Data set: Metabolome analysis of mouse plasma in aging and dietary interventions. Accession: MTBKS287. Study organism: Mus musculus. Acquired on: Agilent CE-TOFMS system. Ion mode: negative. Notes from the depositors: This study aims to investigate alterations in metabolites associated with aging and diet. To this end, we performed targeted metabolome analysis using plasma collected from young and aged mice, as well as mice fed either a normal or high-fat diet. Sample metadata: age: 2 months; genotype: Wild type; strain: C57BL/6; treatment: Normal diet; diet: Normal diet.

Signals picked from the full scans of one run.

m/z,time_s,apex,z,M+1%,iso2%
682.021,1076,1.6e3,-,-,-
89.025,1076,1.6e3,-,-,-
157.125,1077,1.3e3,-,-,-
120.440,1078,4.0e3,-,-,-
121.169,1078,2.4e3,-,-,-
61.158,1078,2.4e3,-,-,-
106.021,1078,1.7e3,-,-,-
60.166,1078,6.9e3,-,-,-
61.090,1078,3.1e3,-,-,-
94.996,1078,1.5e3,-,-,-
194.984,1079,2.8e3,-,-,-
58.883,1080,4.1e3,-,-,-
122.046,1080,2.6e3,-,-,-
61.240,1080,2.3e3,-,-,-
92.313,1081,3.4e3,-,-,-
92.369,1081,2.7e3,-,-,-
60.428,1082,4.4e3,-,-,-
118.009,1082,1.7e3,-,-,-
120.932,1083,2.3e3,-,-,-
60.700,1084,3.1e3,-,-,-
59.850,1084,9.0e3,-,-,-
120.332,1084,4.8e3,-,-,-
194.989,1084,2.6e3,-,-,-
118.160,1085,1.8e3,-,-,-
123.989,1086,2.0e3,-,-,-
150.048,1086,1.5e3,-,-,-
118.933,1087,1.6e3,-,-,-
124.035,1088,1.9e3,-,-,-
91.036,1088,1.7e3,-,-,-
77.023,1088,1.7e3,-,-,-
118.350,1089,1.9e3,-,-,-
89.028,1089,1.8e3,-,-,-
61.490,1089,1.7e3,-,-,-
118.717,1089,1.6e3,-,-,-
121.939,1089,1.3e3,-,-,-
144.995,1090,2.2e3,-,-,-
60.890,1091,2.5e3,-,-,-
61.765,1091,1.4e3,-,-,-
94.991,1092,1.8e3,-,-,-
61.687,1092,1.5e3,-,-,-
